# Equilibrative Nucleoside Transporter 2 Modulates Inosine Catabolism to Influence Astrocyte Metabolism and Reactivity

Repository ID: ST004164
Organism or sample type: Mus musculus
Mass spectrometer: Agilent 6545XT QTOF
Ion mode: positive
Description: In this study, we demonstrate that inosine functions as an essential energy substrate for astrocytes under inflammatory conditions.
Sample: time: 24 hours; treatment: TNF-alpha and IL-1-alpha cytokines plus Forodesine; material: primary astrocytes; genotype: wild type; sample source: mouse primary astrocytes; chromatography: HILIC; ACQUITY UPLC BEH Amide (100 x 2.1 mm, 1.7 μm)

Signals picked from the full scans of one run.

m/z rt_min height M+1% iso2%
249.070 2.06 3.9e2 - -
230.046 2.07 1.3e3 - -
181.037 2.07 1.3e3 - -
143.063 2.07 1.1e3 - -
107.087 2.07 9.6e2 - -
124.040 2.07 9.6e2 - -
336.052 2.08 1.1e3 - -
246.170 2.08 6.0e2 - -
289.040 2.08 5.9e2 - -
234.040 2.09 8.1e2 - -
342.043 2.09 7.1e2 - -
194.069 2.09 6.8e2 - -
341.007 2.09 3.9e2 - -
154.042 2.09 2.8e2 - -
150.022 2.10 1.1e3 - -
291.998 2.10 5.6e2 - -
85.910 2.10 5.4e2 - -
93.019 2.10 4.8e2 - -
95.024 2.10 4.7e2 - -
94.040 2.10 4.0e2 - -
81.913 2.10 2.9e2 - -
183.996 2.11 1.4e3 - -
83.911 2.11 1.2e3 - -
288.005 2.11 5.2e2 - -
285.101 2.11 4.8e2 - -
185.993 2.11 4.4e2 - -
110.045 2.11 7.0e2 - -
345.001 2.11 6.5e2 - -
119.035 2.11 5.8e2 - -
358.978 2.11 3.5e2 - -
235.002 2.11 3.2e2 - -
142.122 2.11 3.1e2 - -
233.004 2.12 9.9e2 - -
95.086 2.12 9.8e2 - -
290.002 2.12 8.2e2 - -
343.005 2.12 7.9e2 - -
78.984 2.12 7.3e2 - -
399.346 2.12 7.3e2 - -
427.376 2.12 6.1e2 - -
199.969 2.12 5.4e2 - -
236.998 2.12 5.3e2 - -
197.973 2.12 5.2e2 - -
200.038 2.12 4.9e2 - -
83.085 2.12 4.5e2 - -
425.361 2.12 4.2e2 - -
126.020 2.12 3.4e2 - -
274.085 2.12 3.2e2 - -
149.023 2.13 1.5e3 - -
125.071 2.13 7.4e2 - -
137.097 2.13 5.8e2 - -
204.925 2.13 5.5e2 - -
186.953 2.13 5.1e2 - -
202.927 2.13 4.6e2 - -
71.086 2.13 4.5e2 - -
183.102 2.13 4.3e2 - -
347.960 2.13 4.2e2 - -
314.091 2.14 1.1e3 - -
99.044 2.14 8.4e2 - -
114.893 2.14 4.7e2 - -
188.951 2.15 4.9e2 - -
57.070 2.15 3.9e2 - -
237.194 2.15 3.8e2 - -
108.044 2.15 3.7e2 - -
313.095 2.15 3.4e2 - -
231.026 2.15 3.0e2 - -
181.123 2.15 2.9e2 - -
112.895 2.16 9.0e2 - -
80.948 2.16 8.3e2 - -
203.222 2.16 1.2e3 - -
152.070 2.16 7.2e2 - -
615.401 2.16 6.3e2 - -
80.050 2.16 5.2e2 - -
83.049 2.16 4.1e2 - -
108.080 2.16 3.5e2 - -
402.233 2.17 3.1e2 - -
73.011 2.18 1.1e3 - -
96.922 2.18 8.4e2 - -
139.032 2.18 4.3e2 - -
112.076 2.18 3.7e2 - -
56.049 2.19 1.4e3 - -
239.186 2.19 9.2e2 - -
170.044 2.19 7.5e2 - -
232.128 2.19 6.0e2 - -
171.059 2.19 4.9e2 - -
90.037 2.19 4.6e2 - -
154.085 2.19 3.2e2 - -
98.006 2.19 3.2e2 - -
96.044 2.19 3.1e2 - -
315.111 2.20 1.4e3 - -
102.055 2.20 9.6e2 - -
85.028 2.20 9.4e2 - -
243.040 2.20 5.0e2 - -
57.034 2.20 4.0e2 - -
130.086 2.20 4.0e2 - -
223.068 2.21 1.3e3 - -
86.990 2.21 1.1e3 - -
157.043 2.21 8.2e2 - -
183.076 2.21 8.0e2 - -
127.075 2.21 6.5e2 - -
144.011 2.21 5.9e2 - -
123.116 2.21 4.8e2 - -
239.046 2.21 4.3e2 - -
141.102 2.21 3.9e2 - -
105.070 2.21 3.5e2 - -
79.054 2.21 8.9e2 - -
131.049 2.21 8.2e2 - -
107.049 2.22 1.3e3 - -
156.048 2.22 7.5e2 - -
190.014 2.22 5.5e2 - -
154.033 2.22 4.7e2 - -
210.050 2.22 3.6e2 - -
358.206 2.22 3.2e2 - -
82.945 2.22 2.8e2 - -
165.091 2.22 2.5e2 - -
199.090 2.23 6.6e2 - -
70.065 2.24 1.4e3 - -
81.070 2.24 8.4e2 - -
89.042 2.24 6.7e2 - -
235.020 2.24 5.0e2 - -
121.064 2.24 4.4e2 - -
297.154 2.25 6.0e2 - -
372.007 2.25 4.8e2 - -
233.157 2.25 4.8e2 - -
140.126 2.25 3.2e2 - -
169.062 2.25 3.0e2 - -
159.028 2.26 1.1e3 - -
303.010 2.26 4.6e2 - -
157.086 2.26 4.4e2 - -
131.069 2.26 4.3e2 - -
199.107 2.26 3.2e2 - -
196.169 2.26 3.2e2 - -
168.065 2.26 1.3e3 - -
111.080 2.26 8.8e2 - -
93.070 2.26 8.8e2 - -
202.179 2.26 6.8e2 - -
144.080 2.26 4.5e2 - -
111.055 2.26 3.8e2 - -
392.195 2.26 3.4e2 - -
132.080 2.27 1.3e3 - -
253.075 2.27 9.5e2 - -
247.073 2.27 8.9e2 - -
240.043 2.27 8.1e2 - -
223.976 2.27 7.9e2 - -
156.077 2.27 5.7e2 - -
139.050 2.27 5.6e2 - -
196.053 2.27 5.0e2 - -
167.068 2.27 4.2e2 - -
118.066 2.27 4.1e2 - -
95.060 2.28 1.0e3 - -
326.091 2.28 7.0e2 - -
109.101 2.28 6.4e2 - -
227.095 2.28 5.5e2 - -
251.981 2.28 5.2e2 - -
124.085 2.28 4.9e2 - -
166.060 2.28 3.5e2 - -
117.057 2.28 3.4e2 - -
205.096 2.29 7.4e2 - -
139.075 2.29 6.3e2 - -
146.060 2.30 7.5e2 - -
182.080 2.30 6.4e2 - -
130.065 2.30 4.9e2 - -
269.088 2.30 4.7e2 - -
110.060 2.30 3.5e2 - -
180.102 2.30 3.2e2 - -
447.343 2.30 2.6e2 - -
393.285 2.30 2.6e2 - -
222.112 2.30 4.4e2 - -
85.065 2.31 4.9e2 - -
421.328 2.31 4.1e2 - -
242.126 2.32 1.1e3 - -
253.128 2.32 6.2e2 - -
231.025 2.32 4.1e2 - -
94.065 2.32 4.0e2 - -
154.085 2.32 3.0e2 - -
215.137 2.33 3.5e2 - -
257.067 2.33 3.2e2 - -
413.264 2.33 2.3e2 - -
250.986 2.34 3.8e2 - -
96.080 2.35 8.8e2 - -
169.085 2.35 7.7e2 - -
173.037 2.35 4.7e2 - -
118.122 2.35 4.5e2 - -
129.101 2.35 4.3e2 - -
155.107 2.35 4.1e2 - -
242.059 2.35 3.2e2 - -
100.039 2.35 1.1e3 - -
213.032 2.35 1.0e3 - -
168.011 2.35 7.5e2 - -
199.053 2.35 5.8e2 - -
162.021 2.35 5.7e2 - -
247.056 2.35 5.5e2 - -
126.001 2.35 5.4e2 - -
196.169 2.35 3.9e2 - -
188.037 2.35 3.8e2 - -
102.055 2.35 3.5e2 - -
219.040 2.35 3.4e2 - -
306.048 2.36 1.0e3 - -
113.059 2.36 8.8e2 - -
250.079 2.36 8.7e2 - -
98.006 2.36 8.7e2 - -
228.097 2.36 8.2e2 - -
222.084 2.36 7.3e2 - -
101.070 2.36 7.2e2 - -
233.058 2.36 6.2e2 - -
322.022 2.36 5.9e2 - -
102.001 2.36 5.6e2 - -
380.116 2.36 4.5e2 - -
267.040 2.36 3.4e2 - -
129.066 2.36 3.4e2 - -
206.090 2.36 2.9e2 - -
355.117 2.37 1.2e3 - -
115.076 2.37 8.7e2 - -
395.089 2.37 8.4e2 - -
124.076 2.37 5.5e2 - -
324.006 2.37 3.6e2 - -
337.141 2.37 3.0e2 - -
377.184 2.37 2.9e2 - -
82.065 2.38 1.0e3 - -
386.083 2.38 7.7e2 - -
159.058 2.38 6.4e2 - -
156.047 2.38 6.3e2 - -
82.997 2.38 5.3e2 - -
276.177 2.38 5.2e2 - -
170.128 2.38 4.3e2 - -
158.027 2.38 4.2e2 - -
89.042 2.38 4.0e2 - -
308.045 2.38 3.7e2 - -
325.167 2.38 2.8e2 - -
266.074 2.39 6.5e2 - -
173.074 2.39 5.7e2 - -
137.096 2.39 5.2e2 - -
111.044 2.39 5.1e2 - -
140.126 2.39 4.2e2 - -
94.040 2.39 3.9e2 - -
356.136 2.39 3.4e2 - -
90.054 2.40 1.1e3 - -
187.107 2.40 1.1e3 - -
202.106 2.40 1.0e3 - -
111.080 2.40 7.5e2 - -
169.095 2.40 7.1e2 - -
158.050 2.40 5.6e2 - -
75.091 2.40 3.7e2 - -
127.086 2.40 1.0e3 - -
231.083 2.40 5.7e2 - -
184.096 2.40 5.3e2 - -
155.070 2.40 5.1e2 - -
183.086 2.40 5.0e2 - -
89.059 2.40 3.9e2 - -
59.049 2.40 3.5e2 - -
100.076 2.41 8.8e2 - -
130.159 2.41 8.3e2 - -
103.039 2.41 5.5e2 - -
95.024 2.41 5.2e2 - -
209.101 2.41 4.9e2 - -
109.076 2.42 1.2e3 - -
167.107 2.42 8.3e2 - -
169.085 2.42 6.4e2 - -
87.044 2.42 5.7e2 - -
165.091 2.42 2.8e2 - -
225.206 2.42 2.8e2 - -
128.953 2.43 1.4e3 - -
163.096 2.43 5.1e2 - -
269.161 2.43 4.2e2 - -
156.139 2.43 3.3e2 - -
143.026 2.44 5.9e2 - -
248.069 2.44 2.7e2 - -
144.927 2.45 1.1e3 - -
116.071 2.45 1.0e3 - -
160.901 2.45 4.7e2 - -
169.132 2.45 3.0e2 - -
169.061 2.46 4.1e2 - -
209.053 2.46 3.6e2 - -
162.013 2.47 5.9e2 - -
124.024 2.48 4.0e2 - -
292.095 2.49 5.3e2 - -
229.129 2.49 3.6e2 - -
372.247 2.49 3.4e2 - -
175.107 2.50 5.6e2 - -
108.055 2.50 5.5e2 - -
128.126 2.50 5.4e2 - -
281.987 2.50 4.2e2 - -
195.122 2.50 4.2e2 - -
183.002 2.50 7.4e2 - -
275.979 2.50 7.0e2 - -
94.041 2.50 6.7e2 - -
125.015 2.50 6.5e2 - -
107.049 2.50 5.8e2 - -
113.016 2.50 5.7e2 - -
182.000 2.50 5.6e2 - -
155.026 2.50 5.4e2 - -
106.065 2.50 5.3e2 - -
228.191 2.50 4.9e2 - -
337.141 2.50 4.4e2 - -
296.243 2.50 3.9e2 - -
111.055 2.50 3.3e2 - -
57.034 2.50 3.1e2 - -
78.984 2.50 2.8e2 - -
262.002 2.51 9.8e2 - -
69.070 2.51 9.7e2 - -
233.014 2.51 6.3e2 - -
111.080 2.51 5.7e2 - -
155.007 2.51 4.7e2 - -
172.181 2.51 4.4e2 - -
497.021 2.51 4.0e2 - -
204.086 2.51 3.3e2 - -
110.096 2.52 1.3e3 - -
135.083 2.52 8.8e2 - -
228.006 2.52 3.6e2 - -
56.049 2.53 1.0e3 - -
150.057 2.53 7.0e2 - -
156.076 2.53 4.9e2 - -
232.029 2.53 3.1e2 - -
181.123 2.53 2.9e2 - -
104.053 2.54 8.6e2 - -
96.056 2.54 5.9e2 - -
180.077 2.54 4.7e2 - -
300.100 2.55 1.4e3 - -
225.131 2.55 5.6e2 - -
134.118 2.55 4.6e2 - -
87.044 2.55 4.5e2 - -
186.074 2.55 3.7e2 - -
374.022 2.55 7.4e2 - -
103.039 2.55 5.9e2 - -
143.154 2.55 5.8e2 - -
89.059 2.55 3.2e2 - -
198.196 2.56 1.0e3 - -
305.025 2.56 8.9e2 - -
259.165 2.56 7.9e2 - -
147.168 2.56 7.1e2 - -
394.120 2.56 6.4e2 - -
391.073 2.56 5.3e2 - -
114.091 2.56 4.7e2 - -
113.115 2.56 4.5e2 - -
112.095 2.56 3.0e2 - -
59.060 2.57 1.4e3 - -
196.144 2.57 6.9e2 - -
142.142 2.57 5.5e2 - -
121.040 2.58 1.4e3 - -
215.101 2.58 3.1e2 - -
210.196 2.58 2.8e2 - -
112.076 2.58 2.8e2 - -
173.092 2.59 4.0e2 - -
130.050 2.60 1.3e3 - -
201.087 2.60 1.3e3 - -
331.108 2.60 9.9e2 - -
283.069 2.60 7.5e2 - -
100.039 2.60 5.8e2 - -
241.078 2.60 5.0e2 - -
155.081 2.60 5.0e2 - -
108.080 2.60 4.3e2 - -
80.050 2.60 3.0e2 - -
125.096 2.60 2.7e2 - -
100.075 2.60 9.1e2 - -
160.096 2.60 7.0e2 - -
96.068 2.60 6.1e2 - -
237.195 2.60 3.8e2 - -
133.031 2.61 8.9e2 - -
128.070 2.61 5.1e2 - -
155.107 2.61 4.6e2 - -
109.039 2.61 4.3e2 - -
123.117 2.61 4.2e2 - -
231.025 2.61 3.9e2 - -
157.086 2.61 3.8e2 - -
168.149 2.61 3.6e2 - -
303.184 2.62 1.4e3 - -
204.086 2.62 4.9e2 - -
183.102 2.62 4.3e2 - -
176.091 2.62 3.1e2 - -
454.220 2.62 2.4e2 - -
102.055 2.63 9.9e2 - -
156.139 2.63 5.1e2 - -
144.065 2.63 4.1e2 - -
142.122 2.63 3.6e2 - -
143.117 2.64 7.4e2 - -
109.064 2.64 7.1e2 - -
153.091 2.64 6.1e2 - -
122.096 2.64 3.7e2 - -
112.076 2.64 3.6e2 - -
391.283 2.65 4.7e2 - -
110.059 2.65 3.1e2 - -
140.068 2.65 4.6e2 - -
195.137 2.65 4.3e2 - -
105.953 2.65 3.4e2 - -
197.176 2.66 1.5e3 - -
121.101 2.66 7.1e2 - -
130.086 2.66 6.1e2 - -
141.010 2.66 3.1e2 - -
59.072 2.66 3.1e2 - -
78.985 2.66 3.1e2 - -
166.086 2.66 3.1e2 - -
413.265 2.66 3.0e2 - -
98.060 2.67 4.2e2 - -
251.982 2.67 3.5e2 - -
155.117 2.67 2.7e2 - -
178.085 2.68 1.2e3 - -
126.066 2.68 9.7e2 - -
141.091 2.68 4.6e2 - -
101.107 2.68 2.8e2 - -
123.055 2.69 1.1e3 - -
243.042 2.69 4.1e2 - -
